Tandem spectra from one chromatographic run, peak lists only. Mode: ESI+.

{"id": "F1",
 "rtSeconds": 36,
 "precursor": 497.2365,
 "peaks": [[231.0812, 16], [437.2341, 48], [495.2411, 444], [497.2353, 999]]}

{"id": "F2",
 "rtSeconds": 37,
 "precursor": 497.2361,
 "peaks": [[437.2371, 44], [495.2409, 425], [497.2351, 999]]}

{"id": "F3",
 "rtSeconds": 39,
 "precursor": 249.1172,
 "peaks": [[118.0859, 84], [139.0565, 56], [146.0616, 67], [161.0668, 83], [163.0253, 113], [189.0444, 62], [196.0841, 71], [205.0930, 63], [207.0505, 113], [249.1171, 999]]}

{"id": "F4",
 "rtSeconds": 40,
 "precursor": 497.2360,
 "peaks": [[437.2357, 158], [438.2344, 28], [495.2429, 785], [497.2351, 999]]}

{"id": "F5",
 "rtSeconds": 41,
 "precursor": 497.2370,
 "peaks": [[437.2350, 140], [438.2379, 59], [495.2402, 999], [497.2357, 638]]}

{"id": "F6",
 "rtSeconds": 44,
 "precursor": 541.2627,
 "peaks": [[481.2645, 76], [539.2684, 665], [541.2626, 999]]}

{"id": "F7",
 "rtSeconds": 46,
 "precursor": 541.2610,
 "peaks": [[481.2662, 151], [482.2615, 27], [495.2404, 24], [539.2668, 766], [541.2601, 999]]}

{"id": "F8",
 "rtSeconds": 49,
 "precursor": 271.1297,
 "peaks": [[139.0518, 105], [161.0642, 130], [163.0278, 115], [181.0410, 68], [182.0710, 58], [207.0514, 217], [229.0295, 73], [233.0686, 86], [251.0806, 134], [271.1317, 999]]}

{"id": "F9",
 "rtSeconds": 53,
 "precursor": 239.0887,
 "peaks": [[107.0518, 78], [133.0659, 70], [153.9906, 97], [166.0316, 70], [203.9363, 101], [207.0506, 78], [216.0341, 162], [221.0791, 76], [229.0909, 91], [239.0864, 999]]}

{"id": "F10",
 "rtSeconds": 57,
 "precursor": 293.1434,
 "peaks": [[175.1171, 95], [193.1482, 127], [194.1604, 131], [207.0561, 153], [225.0626, 107], [251.0817, 171], [271.1293, 125], [274.0641, 99], [277.0903, 125], [293.1452, 999]]}

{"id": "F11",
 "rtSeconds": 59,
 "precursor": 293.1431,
 "peaks": [[89.0589, 59], [163.0274, 234], [183.0766, 67], [207.0576, 120], [210.9865, 61], [231.0706, 64], [233.0693, 84], [251.0816, 226], [276.2156, 75], [293.1408, 999]]}

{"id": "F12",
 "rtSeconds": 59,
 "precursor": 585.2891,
 "peaks": [[525.2859, 95], [583.2942, 999], [585.2922, 818]]}

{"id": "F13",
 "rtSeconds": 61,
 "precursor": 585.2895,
 "peaks": [[525.2903, 128], [583.2943, 967], [585.2894, 999]]}

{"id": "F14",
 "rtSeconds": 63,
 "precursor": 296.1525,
 "peaks": [[87.0386, 264], [89.0603, 864], [133.0897, 539], [136.0766, 257], [169.0632, 264], [176.1415, 245], [179.9084, 257], [216.1418, 251], [236.1515, 245], [294.1501, 999]]}

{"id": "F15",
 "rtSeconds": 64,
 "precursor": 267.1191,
 "peaks": [[95.0826, 711], [117.0704, 688], [119.0591, 755], [137.1346, 999], [148.0753, 866], [185.9826, 910], [188.0695, 733], [200.8590, 711], [213.8816, 622], [223.0522, 777]]}

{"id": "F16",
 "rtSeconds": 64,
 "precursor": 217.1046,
 "peaks": [[88.9524, 55], [109.0656, 81], [132.9936, 123], [143.9987, 169], [151.9378, 71], [174.9695, 69], [192.0031, 83], [194.9448, 76], [204.9426, 64], [217.1036, 999]]}

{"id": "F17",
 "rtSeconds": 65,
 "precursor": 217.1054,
 "peaks": [[136.9323, 120], [151.9429, 96], [173.0131, 69], [173.0806, 148], [173.1108, 110], [186.9910, 93], [194.1062, 62], [217.1056, 999]]}

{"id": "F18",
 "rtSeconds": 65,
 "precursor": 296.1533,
 "peaks": [[111.0425, 179], [124.9916, 185], [133.0846, 304], [135.0954, 179], [181.0470, 179], [249.1821, 185], [275.0521, 261], [293.1538, 315], [294.1486, 841], [296.1562, 999]]}

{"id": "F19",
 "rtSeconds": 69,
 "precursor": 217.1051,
 "peaks": [[125.0413, 150], [129.0522, 135], [144.0833, 114], [151.9423, 120], [169.9490, 90], [172.0141, 126], [175.9889, 102], [185.0573, 126], [190.0487, 93], [217.1026, 999]]}

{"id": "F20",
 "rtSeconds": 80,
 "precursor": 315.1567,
 "peaks": [[89.0559, 285], [105.0400, 116], [160.0581, 109], [163.0240, 163], [176.8726, 111], [183.0813, 114], [195.0530, 111], [251.0809, 303], [293.1427, 171], [315.1581, 999]]}

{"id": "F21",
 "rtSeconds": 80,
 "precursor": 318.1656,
 "peaks": [[80.0548, 184], [89.0609, 166], [98.0703, 61], [111.0777, 69], [149.0539, 56], [185.1234, 89], [207.0536, 82], [243.9346, 52], [275.0237, 85], [318.1649, 999]]}

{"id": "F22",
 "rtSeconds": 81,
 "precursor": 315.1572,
 "peaks": [[161.0091, 80], [161.0665, 77], [163.0292, 90], [196.0836, 140], [207.0574, 282], [251.0719, 74], [253.1470, 93], [291.8978, 93], [294.1511, 87], [315.1549, 999]]}

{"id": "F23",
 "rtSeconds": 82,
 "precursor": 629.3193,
 "peaks": [[181.0957, 67], [363.0820, 30], [569.3160, 78], [581.6517, 33], [627.3169, 995], [629.3148, 999]]}

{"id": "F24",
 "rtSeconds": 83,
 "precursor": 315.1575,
 "peaks": [[89.0601, 87], [133.0872, 52], [175.1021, 33], [181.0386, 59], [207.0525, 79], [221.1376, 49], [251.0782, 144], [263.9007, 43], [266.9102, 30], [315.1562, 999]]}

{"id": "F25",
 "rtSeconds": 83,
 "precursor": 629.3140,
 "peaks": [[136.0762, 29], [609.3432, 32], [627.3215, 879], [629.3149, 999]]}

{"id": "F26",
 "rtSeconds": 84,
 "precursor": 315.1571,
 "peaks": [[89.0605, 56], [119.0035, 51], [156.1352, 57], [163.0230, 69], [177.1012, 53], [181.0385, 56], [207.0566, 60], [251.0919, 71], [277.0983, 75], [315.1581, 999]]}

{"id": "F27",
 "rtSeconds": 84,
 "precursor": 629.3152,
 "peaks": [[382.1218, 39], [437.9238, 40], [440.8691, 36], [451.2150, 50], [518.0012, 39], [569.3137, 72], [570.3795, 36], [584.2990, 65], [627.3166, 784], [629.3138, 999]]}

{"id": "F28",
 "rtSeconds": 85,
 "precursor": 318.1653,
 "peaks": [[89.0582, 30], [133.0866, 45], [155.1026, 32], [170.0549, 27], [193.1042, 28], [198.0752, 28], [266.0105, 27], [312.9080, 28], [316.1689, 35], [318.1649, 999]]}

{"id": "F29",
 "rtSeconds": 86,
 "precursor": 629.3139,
 "peaks": [[256.9719, 35], [263.8674, 28], [443.9672, 31], [543.4904, 30], [569.3297, 82], [570.3047, 54], [613.9210, 27], [627.3173, 828], [627.6299, 27], [629.3131, 999]]}

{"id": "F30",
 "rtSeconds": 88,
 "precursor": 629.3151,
 "peaks": [[275.1127, 37], [386.1409, 36], [514.8405, 41], [531.7042, 38], [565.3873, 37], [569.3127, 222], [569.9030, 37], [570.3325, 55], [627.3162, 999], [629.3126, 919]]}

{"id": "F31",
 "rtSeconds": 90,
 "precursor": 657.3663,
 "peaks": [[177.1128, 23], [179.9711, 21], [186.0928, 21], [251.0786, 20], [289.0704, 21], [407.1867, 21], [499.2533, 22], [531.4934, 25], [655.3589, 28], [657.3685, 999]]}

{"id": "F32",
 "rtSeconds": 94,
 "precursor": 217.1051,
 "peaks": [[113.9635, 63], [126.9534, 80], [131.9731, 116], [133.9260, 60], [135.8747, 80], [180.9177, 75], [200.1181, 65], [213.0446, 94], [215.1023, 99], [217.1014, 999]]}

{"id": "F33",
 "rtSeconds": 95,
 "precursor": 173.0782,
 "peaks": [[130.0605, 144], [131.9468, 140], [131.9658, 104], [131.9987, 148], [145.0801, 128], [149.9404, 172], [150.0139, 643], [167.9547, 160], [169.0153, 112], [173.0779, 999]]}

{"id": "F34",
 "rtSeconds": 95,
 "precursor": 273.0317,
 "peaks": [[91.0552, 268], [103.0566, 148], [136.9339, 127], [164.9991, 999], [181.1249, 121], [183.0086, 278], [189.0134, 131], [197.9894, 121], [237.0364, 137], [268.0295, 231]]}

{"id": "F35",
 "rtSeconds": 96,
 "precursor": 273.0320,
 "peaks": [[85.1059, 143], [91.0552, 128], [164.9994, 999], [188.0152, 208], [206.0270, 173], [207.0304, 106], [208.0064, 269], [231.9726, 106], [250.0146, 442], [268.0331, 143]]}

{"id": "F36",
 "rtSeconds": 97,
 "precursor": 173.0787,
 "peaks": [[113.0579, 127], [131.9274, 138], [131.9805, 121], [145.0429, 119], [145.0735, 113], [148.9749, 164], [149.9382, 404], [150.0133, 251], [168.0304, 104], [173.0776, 999]]}

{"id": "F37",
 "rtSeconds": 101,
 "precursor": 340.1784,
 "peaks": [[89.0592, 84], [98.9806, 54], [124.0812, 56], [133.0839, 62], [200.0712, 62], [206.9046, 50], [207.0729, 92], [329.9527, 73], [329.9807, 62], [340.1778, 999]]}

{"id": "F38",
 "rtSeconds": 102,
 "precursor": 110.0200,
 "peaks": [[78.0000, 59], [87.0038, 999], [87.1157, 57], [88.0233, 151], [96.0085, 716], [98.0139, 69], [99.0146, 78], [106.0177, 87], [107.0248, 62], [110.0218, 159]]}

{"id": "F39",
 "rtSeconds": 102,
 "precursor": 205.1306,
 "peaks": [[97.0047, 105], [109.0623, 85], [142.9930, 62], [154.9650, 90], [159.9691, 60], [173.0847, 85], [178.1204, 335], [181.9515, 337], [187.0544, 95], [205.1327, 999]]}

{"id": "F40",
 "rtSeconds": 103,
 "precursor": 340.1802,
 "peaks": [[80.0546, 56], [95.0841, 45], [133.0403, 48], [156.9292, 42], [251.9267, 44], [279.1047, 42], [301.0771, 45], [324.8779, 52], [338.1762, 48], [340.1776, 999]]}

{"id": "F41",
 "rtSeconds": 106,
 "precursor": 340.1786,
 "peaks": [[131.0688, 38], [133.0862, 27], [167.0305, 28], [177.1116, 35], [207.0711, 36], [234.8285, 27], [247.0716, 31], [270.8607, 27], [338.1783, 43], [340.1793, 999]]}

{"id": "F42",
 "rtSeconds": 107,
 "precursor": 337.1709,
 "peaks": [[85.1001, 139], [89.0595, 205], [102.9486, 139], [133.0852, 296], [148.0545, 136], [166.0908, 237], [212.1403, 150], [251.0763, 226], [277.0926, 181], [337.1688, 999]]}

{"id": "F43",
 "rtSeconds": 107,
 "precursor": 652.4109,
 "peaks": [[89.0606, 420], [133.0859, 999], [177.1108, 297], [178.1182, 87], [221.1370, 351], [267.1807, 84], [415.2473, 114], [441.2643, 84], [635.3853, 852], [652.4189, 526]]}

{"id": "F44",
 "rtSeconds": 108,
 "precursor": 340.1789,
 "peaks": [[89.0600, 45], [111.0438, 53], [120.0479, 50], [123.0870, 63], [171.1384, 48], [207.0541, 67], [212.0024, 48], [218.0289, 48], [338.1677, 57], [340.1793, 999]]}

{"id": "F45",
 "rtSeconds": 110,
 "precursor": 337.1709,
 "peaks": [[89.0572, 102], [137.0441, 89], [166.0898, 150], [177.1124, 118], [183.0819, 144], [242.8792, 92], [251.0803, 194], [257.1522, 111], [299.0347, 120], [337.1675, 999]]}

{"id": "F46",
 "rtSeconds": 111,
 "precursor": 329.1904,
 "peaks": [[89.0609, 687], [133.0845, 999], [144.0743, 190], [145.0187, 199], [166.0952, 348], [220.8855, 176], [224.0831, 163], [239.9790, 258], [250.8405, 163], [265.0365, 167]]}

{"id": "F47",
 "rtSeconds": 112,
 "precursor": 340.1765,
 "peaks": [[89.0593, 32], [133.0843, 40], [166.0905, 40], [223.1103, 13], [232.1346, 18], [267.8587, 15], [272.9197, 14], [292.9012, 24], [338.1739, 41], [340.1788, 999]]}

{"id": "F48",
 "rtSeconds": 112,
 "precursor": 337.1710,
 "peaks": [[89.0561, 229], [107.0695, 126], [133.0728, 113], [144.0801, 168], [152.0675, 113], [183.0792, 108], [202.0571, 118], [207.0525, 221], [251.0780, 258], [337.1703, 999]]}

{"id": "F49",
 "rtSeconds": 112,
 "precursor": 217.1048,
 "peaks": [[83.0498, 146], [157.0920, 118], [171.9300, 106], [176.1287, 103], [193.9571, 103], [217.1058, 999]]}

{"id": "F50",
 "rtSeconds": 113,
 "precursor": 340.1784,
 "peaks": [[89.0586, 32], [111.0764, 28], [133.0860, 67], [144.0785, 34], [159.0842, 30], [178.9996, 28], [291.8764, 26], [298.8902, 26], [338.3386, 34], [340.1787, 999]]}

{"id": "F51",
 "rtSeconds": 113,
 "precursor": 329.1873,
 "peaks": [[89.0589, 224], [133.0873, 999], [134.0910, 425], [144.0783, 570], [177.1091, 313], [188.1042, 187], [198.0340, 182], [263.9006, 406], [311.9052, 177], [327.2195, 308]]}

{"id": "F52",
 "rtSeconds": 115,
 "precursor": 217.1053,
 "peaks": [[128.9508, 65], [133.9275, 46], [160.9177, 62], [168.9984, 127], [192.9998, 39], [195.9529, 172], [199.1010, 85], [217.1062, 999]]}

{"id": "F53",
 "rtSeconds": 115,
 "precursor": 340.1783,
 "peaks": [[89.0589, 82], [124.0798, 12], [133.0862, 14], [144.0781, 11], [163.0320, 12], [177.1142, 16], [181.0405, 12], [287.1414, 12], [338.1695, 53], [340.1787, 999]]}

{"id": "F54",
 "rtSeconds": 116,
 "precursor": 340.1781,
 "peaks": [[89.0603, 35], [102.0666, 15], [123.0408, 13], [133.0849, 49], [177.1123, 27], [313.2065, 13], [327.2019, 15], [337.6737, 22], [338.1822, 26], [340.1784, 999]]}

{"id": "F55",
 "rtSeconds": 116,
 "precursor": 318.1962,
 "peaks": [[80.0561, 98], [89.0604, 999], [90.0608, 81], [102.0647, 216], [133.0835, 427], [153.0943, 81], [177.1112, 105], [209.0115, 92], [221.1452, 115], [255.2365, 87]]}

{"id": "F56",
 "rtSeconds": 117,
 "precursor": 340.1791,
 "peaks": [[89.0578, 48], [90.0593, 13], [124.0858, 16], [133.0838, 54], [180.1490, 13], [270.9683, 14], [292.9955, 14], [302.7852, 14], [338.1726, 58], [340.1795, 999]]}

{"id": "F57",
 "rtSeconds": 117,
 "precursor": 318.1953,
 "peaks": [[80.0554, 171], [89.0600, 693], [102.0632, 191], [111.0720, 83], [124.0828, 302], [133.0849, 999], [146.0972, 125], [155.0994, 131], [164.1082, 81], [199.9776, 81]]}

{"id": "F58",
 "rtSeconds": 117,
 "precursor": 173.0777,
 "peaks": [[99.0027, 84], [104.0107, 118], [112.9417, 97], [131.9258, 153], [149.8936, 94], [149.9415, 97], [150.0129, 216], [151.9786, 87], [163.9708, 122], [173.0778, 999]]}

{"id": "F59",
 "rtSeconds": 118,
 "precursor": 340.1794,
 "peaks": [[89.0576, 94], [124.0820, 28], [129.0505, 27], [133.0834, 33], [142.0073, 24], [146.8949, 24], [302.1260, 29], [333.7932, 28], [338.1990, 27], [340.1789, 999]]}

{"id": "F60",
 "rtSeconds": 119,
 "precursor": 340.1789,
 "peaks": [[89.0592, 113], [130.0576, 42], [133.0884, 29], [155.0968, 31], [178.1129, 45], [183.9816, 26], [284.1731, 29], [333.8926, 29], [338.1681, 48], [340.1794, 999]]}

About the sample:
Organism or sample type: Homo sapiens
Acquired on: maXis
Method: maXis QTOF LC-MS
Treatment: diet with more than 30 types of plants
Data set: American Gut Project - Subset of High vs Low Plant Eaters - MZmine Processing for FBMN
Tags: Metabolomics, Feature Based Molecular Networking
